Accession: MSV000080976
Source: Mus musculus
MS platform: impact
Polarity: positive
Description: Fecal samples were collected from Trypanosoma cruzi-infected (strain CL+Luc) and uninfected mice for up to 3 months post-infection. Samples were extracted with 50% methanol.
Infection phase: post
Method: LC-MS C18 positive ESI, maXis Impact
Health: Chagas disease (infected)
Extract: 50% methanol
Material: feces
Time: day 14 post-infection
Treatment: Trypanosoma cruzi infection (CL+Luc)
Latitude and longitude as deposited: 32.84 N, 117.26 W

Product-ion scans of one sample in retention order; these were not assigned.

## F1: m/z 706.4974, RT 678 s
strong (>30%): 706.4879
medium (5-30%): 686.8059 687.1392 687.4743 438.2908 496.3326 447.2936 467.3130 409.2700 505.3365 703.4805 679.4637 621.4182 389.2527 380.2494 703.2295 117.0957 563.3794 525.3546 554.3751 703.7281 467.8123
weak (<5%): 687.8086 175.1378 438.7920 702.9764 496.8351 409.7722

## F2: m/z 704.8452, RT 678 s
strong (>30%): 701.8157 701.4813 702.1509 686.8062 703.2301 687.1406 702.4844
medium (5-30%): 447.2946 563.3786 679.4624 505.3364 438.2912 389.2532 702.9766 621.4199 467.3112 409.2709 687.4741 117.0962 496.3345 525.3523 175.1372 380.2501 702.8182 467.8120 438.7908 186.1277 554.3754

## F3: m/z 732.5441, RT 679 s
strong (>30%): 706.4870 117.0966 453.2960 438.2908 482.3179 447.2946 706.8205 505.3374 424.2736 175.1370 709.4701 409.2706 395.2536 419.2638 621.4202 511.3376 467.3107 679.4642 706.1572 389.2536 477.3059 453.7969 540.3578 99.0855 496.3338 186.1288 563.3797 651.4327

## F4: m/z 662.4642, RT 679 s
strong (>30%): 117.0956 410.2603 659.9451 490.3203 175.1392 447.2943 653.4092 548.3535 505.3286 660.1854 577.3775 468.3026 541.8468 526.3437 475.3094 226.9528 425.2774 533.3483 659.6934 177.1173 635.4255 439.2812 613.4069 651.4326 555.3622 108.0906 511.8388 461.2970

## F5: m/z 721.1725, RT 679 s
strong (>30%): 460.3037 431.2812 447.2953 438.2921 489.3221 679.4604 117.0956 505.3360 621.4175 409.2680 389.2512 467.3119 665.4445 402.2618 433.2802 549.3622 491.3204 518.3455 563.3768 496.3334 175.1373 607.4019 380.2480 547.3672 375.2390 525.3515 373.2385 409.7704

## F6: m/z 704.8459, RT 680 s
strong (>30%): 701.8137 701.4808 679.4608 438.2908 447.2935 505.3354 702.1490 621.4182 467.3112 686.8041 703.2269 687.1396 409.2699 389.2534 496.3313 563.3762 380.2492 525.3514 702.4827 117.0954 702.9731 467.8121
medium (5-30%): 175.1371 438.7916 687.4739 371.2428 186.1278 233.1791

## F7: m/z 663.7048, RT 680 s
strong (>30%): 117.0944 226.9566 511.3313 475.3109 563.3731 432.2712 519.3282 533.3489 447.2883 512.3309 439.2818 505.3250 504.3272 569.3698 584.3819 490.3156 133.0891 526.3422 175.1368 639.4016 446.2857 410.2659 548.3553 453.2958 157.1246 115.0811 381.2393 403.2512

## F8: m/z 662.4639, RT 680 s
strong (>30%): 660.1893 133.0921 117.0946 233.1758 403.2500 175.1364 504.3325 653.4094 519.3421 388.2477 609.3845 447.2921 389.2497 659.4461 659.6851 417.2578 563.3694 533.3531 177.1145 548.3525 526.3491 637.4099 526.8405 482.8087 497.3246 432.2695 453.2929 659.9432

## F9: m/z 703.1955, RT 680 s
strong (>30%): 467.3109 701.4810 447.2948 438.2900 679.4617 409.2689 505.3372 389.2537 621.4187 496.3321 563.3774 380.2473 525.3525 117.0957 554.3719 467.8134 438.7927 175.1373 496.8356 313.2004 525.8547 186.1288 409.7705 371.2434
medium (5-30%): 351.2271 583.3960 622.4224 157.1077

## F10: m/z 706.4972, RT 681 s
strong (>30%): 467.3103 447.2945 438.2899 679.4617 409.2682 496.3326 621.4201 505.3357 389.2537 380.2494 563.3761 525.3525 117.0956 438.7917 467.8118 554.3727 687.1381 686.8044 496.8343 175.1367 409.7707 351.2287 703.4780 186.1278 680.4660 583.3945 525.8538 703.2258

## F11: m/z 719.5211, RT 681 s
strong (>30%): 460.3037 447.2957 409.2701 117.0960 489.3238 679.4606 175.1367 433.2787 621.4203 505.3363 467.3125 402.2618 496.3318 491.3203 563.3790 607.4056 438.2892 375.2365 431.2819 665.4447 549.3624 389.2541 380.2485 157.1263 547.3643 233.1776 518.3442 680.4653

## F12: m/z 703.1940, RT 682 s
strong (>30%): 467.3109 438.2905 679.4595 447.2944 409.2683 505.3367 496.3311 621.4193 563.3763 389.2527 117.0956 380.2484 701.4787 175.1367 525.3513 438.7920 467.8116 496.8338 525.8531 554.3745 233.1785 583.3963 680.4628 351.2276 409.7711
medium (5-30%): 371.2419 157.1075 186.1283

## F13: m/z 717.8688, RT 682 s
strong (>30%): 117.0956 460.3033 447.2943 489.3238 679.4606 467.3113 431.2823 496.3331 433.2801 438.2907 409.2692 665.4446 402.2625 621.4200 389.2540 518.3466 563.3770 175.1366 491.3181 505.3356 380.2477 549.3619 375.2387 547.3621 607.4026 525.3546 489.8255 576.3852

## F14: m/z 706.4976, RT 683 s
strong (>30%): 467.3102 679.4603 438.2900 447.2945 505.3359 409.2687 496.3322 621.4196 389.2524 380.2493 563.3770 525.3513 117.0952 438.7914 467.8119 554.3733 409.7690 175.1371 496.8340 351.2274 313.2010 525.8547 680.4612
medium (5-30%): 371.2435 703.4746 186.1282 622.4202 554.8741

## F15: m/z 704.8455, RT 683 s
strong (>30%): 447.2930 679.4602 505.3348 409.2682 563.3774 438.2892 621.4180 467.3122 496.3310 389.2529 117.0958 525.3508 175.1367 380.2477 554.3720 467.8106 496.8319 351.2269 525.8527 680.4621 438.7903 409.7705 701.8113 703.2233 186.1281 157.1247
medium (5-30%): 313.2013 233.1776

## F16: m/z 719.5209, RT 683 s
strong (>30%): 117.0956 431.2808 447.2950 679.4610 489.3232 433.2779 438.2891 460.3034 402.2616 467.3105 505.3356 621.4182 563.3779 389.2532 175.1374 665.4420 491.3203 607.4028 518.3471 409.2676 549.3618 375.2355 496.3309 460.8045 380.2479 547.3643 373.2403 518.8453

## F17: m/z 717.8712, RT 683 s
strong (>30%): 431.2809 467.3107 117.0957 438.2901 447.2928 402.2596 679.4614 460.3033 389.2512 433.2785 489.3241 505.3350 409.2709 621.4194 496.3305 491.3209 518.3460 607.4044 373.2401 665.4452 175.1369 563.3763 375.2378 547.3658 525.3530 157.1263 489.8252 380.2477

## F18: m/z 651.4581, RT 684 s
strong (>30%): 133.0909 648.4359 504.3313 562.3721 482.3133 541.3517 395.2511 649.4120 431.2819 648.9258 410.2595 461.2927 468.3004 511.3377 497.3221 117.0952 157.1252 525.3447 403.2493 453.2904 439.2773 419.2614 598.8951 584.3807 446.2849 519.3317 625.3829 518.3354

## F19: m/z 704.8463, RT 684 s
strong (>30%): 679.4607 447.2935 438.2894 505.3347 621.4175 563.3762 389.2525 409.2694 467.3107 496.3313 117.0955 380.2484 525.3526 175.1364 467.8122 438.7908 496.8340 554.3739 409.7704 680.4655 622.4210 186.1282 233.1777 313.2004
medium (5-30%): 554.8751 99.0853 564.3809 448.2979

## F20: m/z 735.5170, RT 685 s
strong (>30%): 733.4867 733.2426 117.0953 395.2556 447.2900 467.3129 424.2735 482.3157 438.2898 679.4619 453.2941 511.3362 175.1378 460.3081 389.2496 621.4180 496.3357 380.2510 313.2021 489.3237 409.2688 433.2788 115.0784 419.2605 563.3741 535.3458 505.3363 99.0846

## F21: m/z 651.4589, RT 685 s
strong (>30%): 447.2850 533.3494 648.4376 593.3883 418.2551 519.3395 432.2734 648.9308 133.0892 511.3377 649.4293 483.3026 577.3792 482.3168 431.2753 468.3015 99.0862 424.2700 525.3611 461.2960 175.1389 410.2607 467.3105 563.3731 460.3052 419.2638 614.4028 637.4199

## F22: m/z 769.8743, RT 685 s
strong (>30%): 721.1610 117.0957 175.1371 504.3292 446.2874 447.2964 679.4570 438.2892 621.4183 720.8289 737.4999 505.3335 417.2674 157.1254 563.3745 380.2452 721.4948 233.1773 389.2520 475.3087 405.2455 706.4869 504.8265 409.2690 753.4947 562.3671 482.3154 496.3312

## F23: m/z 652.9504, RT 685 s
strong (>30%): 438.2843 496.3349 117.0938 525.3512 518.3412 547.3651 374.2323 651.4335 424.2690 598.3993 133.0901 447.2833 555.3746 563.3736 373.2416 591.3969 490.3145 533.3536 439.2835 554.3718 175.1361 226.9564 453.2964 151.0887 556.3620 548.3631 489.3236 504.3267

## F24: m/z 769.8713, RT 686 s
strong (>30%): 769.8603
medium (5-30%): 117.0953 720.8256
weak (<5%): 467.3130 446.2860 438.2904 447.2964 737.5045 721.4954 175.1376 504.3279 389.2522 417.2684 388.2468 621.4200 475.3114 505.3373 721.1605 409.2697 563.3781 115.0795 533.3513 562.3683 186.1287 475.8087 679.4617 695.4565 463.2870

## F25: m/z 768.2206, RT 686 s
strong (>30%): 117.0952 504.3256 720.8275 175.1362 115.0808 389.2505 409.2689 475.3052 753.4977 467.3079 737.4995 621.4190 438.2888 679.4584 447.2935 99.0848 562.3698 525.3558 721.1548 563.3770 463.2910 721.4962 233.1773 765.1935 446.2866 764.8524 417.2667 505.3337

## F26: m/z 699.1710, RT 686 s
strong (>30%): 447.2943 505.3354 679.4620 117.0957 563.3764 409.2681 621.4192 467.3099 438.2889 389.2530 175.1365 496.3328 380.2497 525.3527 233.1780 157.1258 186.1284 467.8135 554.3764
medium (5-30%): 313.2028 448.2982 351.2297 371.2427 115.0801 108.0910 99.0847 583.3934 157.1089

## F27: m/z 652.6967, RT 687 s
strong (>30%): 652.6871
medium (5-30%): 438.2871
weak (<5%): 525.3494 117.0957 431.2792 467.8139 453.2940 496.3352 157.1278 563.3662 99.0857 621.4156 389.2397 447.3019 424.2713 115.0785 133.0898 467.3102 380.2473 409.2745 570.3616 411.2625 585.3758 554.3702 625.3798 547.3625 491.3160 533.3501

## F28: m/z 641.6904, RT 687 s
strong (>30%): 424.2740 482.3194 431.2847 388.2506 467.3124 432.2694 453.2903 569.3802 519.3326 511.3415 117.0952 555.3680 504.3259 468.3015 461.2924 446.2878 637.4199 475.3064 554.3746 505.3309 525.3420 482.8170 639.3948 490.8161 540.3550 175.1369 417.2654 419.2644

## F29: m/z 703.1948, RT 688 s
strong (>30%): 438.2890 679.4598 467.3105 447.2934 409.2683 505.3357 496.3303 621.4178 389.2521 563.3768 525.3516 380.2475 117.0957 438.7912 554.3718 467.8113 175.1365 700.2159 496.8336 525.8529 409.7705 700.4672 680.4620 233.1772 351.2281 371.2416 186.1279
medium (5-30%): 313.2006

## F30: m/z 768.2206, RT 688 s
strong (>30%): 117.0958 505.3317 417.2637 99.0856 446.2859 175.1366 679.4633 504.3291 475.3072 737.5025 447.2916 563.3787 533.3513 621.4193 233.1784 157.1272 438.2893 521.3295 460.3040 496.3332 409.2699 463.2884 562.3654 637.4147 695.4543 721.1594 115.0804 579.3705

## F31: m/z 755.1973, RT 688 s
strong (>30%): 706.4851 706.1500 117.0957 706.8206 424.2751 467.3098 453.2935 438.2895 447.2934 409.2674 482.3127 679.4601 621.4163 395.2553 389.2500 737.5054 511.3362 380.2485 505.3342 175.1367 707.1526 709.4702
medium (5-30%): 651.4258 419.2631 496.3309 157.1265 366.2332 99.0850

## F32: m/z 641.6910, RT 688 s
strong (>30%): 511.3351 431.2805 447.2898 554.3704 419.2601 482.3151 453.2967 409.2679 525.3482 403.2482 540.8604 363.1985 389.2541 157.1259 504.3324 576.3785 117.0965 467.3059 563.3665 475.3079 621.4229 525.8502 519.3437 569.8887 639.3916 489.3136 605.4020 496.3309

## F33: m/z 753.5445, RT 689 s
strong (>30%): 706.4830 706.1510 117.0952 467.3112 750.5078 175.1368 453.2955 447.2924 438.2881 395.2540 496.3313 706.8237 409.2664 511.3386 233.1781 389.2509 419.2628 477.3014 621.4170 482.3139 709.4690 737.4958
medium (5-30%): 424.2746 750.1816 679.4600 750.8472 157.1249 361.2208

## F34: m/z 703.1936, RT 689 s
strong (>30%): 438.2893 447.2939 679.4596 467.3097 409.2685 621.4178 496.3315 389.2526 505.3349 563.3770 525.3508 380.2484 117.0955 438.7915 554.3715 467.8109 496.8326 175.1366 700.2170 700.4665 351.2274 680.4639 409.7698 525.8535 313.2006
medium (5-30%): 699.9626 371.2426 186.1279

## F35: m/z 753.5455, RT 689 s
strong (>30%): 706.4859 706.1479 706.8210 447.2938 175.1362 117.0954 453.2957 467.3098 482.3181 737.4982 540.3563 511.3394 424.2732 679.4578 438.2895 389.2527 563.3759 409.2693 419.2621 709.4724 593.3885 395.2521 233.1769 496.3308 651.4284 505.3326 477.3048 621.4219

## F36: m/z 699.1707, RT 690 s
strong (>30%): 447.2950 505.3358 679.4606 467.3121 117.0952 409.2692 389.2527 175.1366 563.3754 621.4153 438.2909 496.3313 380.2488 157.1268 525.3514 233.1787 186.1274 467.8106
medium (5-30%): 554.3734 438.7917 496.8301 351.2271 371.2428 87.0492 115.0798 409.7723 680.4633 564.3809

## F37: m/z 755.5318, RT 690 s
strong (>30%): 706.4841 453.2955 482.3150 117.0959 706.8167 409.2696 511.3368 706.1558 540.3571 569.3765 737.5001 438.2904 395.2533 424.2759 467.3082 525.3533 175.1361 419.2623 366.2314 679.4596 380.2478 389.2513 496.3323 477.3025 563.3760 505.3379 99.0858 447.2944

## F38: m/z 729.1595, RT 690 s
strong (>30%): 706.4844 706.1508 706.8199 725.8311 726.1658 725.4969 707.1533
medium (5-30%): 726.5001 707.4894 726.8339
weak (<5%): 727.4715 707.8216 727.1663

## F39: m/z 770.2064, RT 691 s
strong (>30%): 504.3308 446.2876 475.3101 175.1376 447.2953 467.3113 417.2675 409.2699 563.3796 621.4165 117.0958 99.0854 533.3508 562.3716 438.2910 389.2523 679.4644 737.5059 505.3335 380.2466 388.2455 496.3349 753.4938 695.4510 157.1271 706.1524 525.3534 186.1292

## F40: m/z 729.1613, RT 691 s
strong (>30%): 706.1525 706.4864 725.8336 706.8215 726.1688 725.4996 707.1559
medium (5-30%): 726.5010 707.4907 726.8329
weak (<5%): 707.8289

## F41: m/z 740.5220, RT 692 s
strong (>30%): 720.8277 721.1627 721.4952 737.5007 460.3021 447.2919 467.3103 489.3234 117.0952 679.4608 438.2911 402.2611 431.2860 175.1376 525.3558 496.3329 563.3754 313.2023 505.3402 607.4072 518.8470 433.2797
medium (5-30%): 621.4223 723.4907 665.4473 467.8073 409.2685 99.0858

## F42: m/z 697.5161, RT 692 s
strong (>30%): 467.3121 409.2695 117.0954 447.2947 505.3350 389.2534 175.1373 438.2926 496.3306 679.4627 563.3776 380.2458 525.3515 621.4178 496.8357 438.7948 467.8149 233.1772 351.2281 157.1260 525.8541 554.3712
medium (5-30%): 186.1281 409.7720 115.0802 695.4766 99.0848 448.2977

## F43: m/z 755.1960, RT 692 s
strong (>30%): 755.1870
weak (<5%): 453.2989 447.2964 482.3181 438.2929 706.1556 706.4901 511.3394 117.0958 679.4628 424.2751 175.1376 540.3608 706.8234 737.5024 505.3374 496.3355 563.3792 467.3096 709.4739 395.2566 477.3058 525.3561 621.4190 419.2637 361.2238 409.2702 99.0850

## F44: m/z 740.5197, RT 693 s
strong (>30%): 740.5107
medium (5-30%): 117.0960 438.2903 721.1646 467.3127 737.5063 720.8296 460.3051 489.3242 409.2730 447.2971 402.2633
weak (<5%): 389.2557 175.1379 431.2851 525.3543 433.2793 496.3336 721.4990 679.4619 505.3339 547.3632 563.3765 665.4512 621.4209 380.2511 157.1260 738.5127

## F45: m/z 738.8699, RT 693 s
strong (>30%): 117.0956 735.8394 679.4641 735.5002 438.2910 447.2946 720.8253 723.4897 409.2691 721.1683 175.1378 621.4193 431.2816 157.1266 460.3075 736.1709 467.3100 496.3342 489.3274 563.3790 518.3478 525.3485 433.2809 505.3344 380.2511 665.4453 721.4969 491.3212

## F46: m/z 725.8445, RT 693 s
strong (>30%): 725.8356 706.4881 706.1540 706.8225
medium (5-30%): 707.1561 496.3332 438.2904 447.2972 467.3127 409.2688 621.4202 389.2558 505.3368 563.3783 679.4647 722.1672 380.2498 722.4884 117.0961 525.3547 707.4929 467.8127 554.3764
weak (<5%): 409.7743 496.8303 157.1281 175.1382 707.8284

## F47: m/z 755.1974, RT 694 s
strong (>30%): 424.2750 482.3168 117.0959 511.3388 467.3117 453.2971 706.4867 737.5034 409.2712 438.2913 389.2545 447.2947 679.4633 496.3315 563.3765 569.3800 157.1271 395.2555 706.1514 540.3566 419.2626 175.1368 505.3351 361.2233 709.4703 477.3069 621.4244 424.7791

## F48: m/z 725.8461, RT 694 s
strong (>30%): 725.8354 706.4871 706.1526
medium (5-30%): 706.8212 467.3127 707.1547 438.2910 447.2954 525.3558 679.4616 505.3358 389.2544 409.2701 380.2489 621.4199 496.3332 563.3790 117.0960 467.8118 438.7935 175.1382
weak (<5%): 525.8588 186.1280 313.2026 554.3766 157.1079 707.4901 554.8776

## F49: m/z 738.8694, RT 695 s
strong (>30%): 117.0964 467.3117 175.1371 431.2836 460.3053 679.4570 723.4901 505.3370 735.8389 518.3456 402.2646 438.2900 447.2956 389.2524 433.2791 375.2360 489.3275 621.4213 409.2688 549.3657 563.3770 157.1265 547.3627 736.4955 607.4028 525.3518 380.2508 665.4459

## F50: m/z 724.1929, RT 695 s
strong (>30%): 721.1633 720.8292 721.4987 706.1534 706.4885
medium (5-30%): 721.8324 706.8221 447.2953 438.2918 496.3370 505.3379 467.3109 722.1658 409.2713 525.3539 679.4638 621.4198 563.3782 117.0951 389.2536 554.3748 175.1374 438.7923 467.8153 722.4941 496.8361 409.7705 186.1284

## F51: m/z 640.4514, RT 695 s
strong (>30%): 525.3491 489.3229 496.3321 438.8011 349.1870 447.2821 496.8409 467.3143 583.3909 638.4258 505.3240 554.3699 389.2418 523.3094 380.2475 534.8365 563.8669 581.3530 410.2694 438.2882 518.3422 540.3628 402.2536 570.3662 554.8762
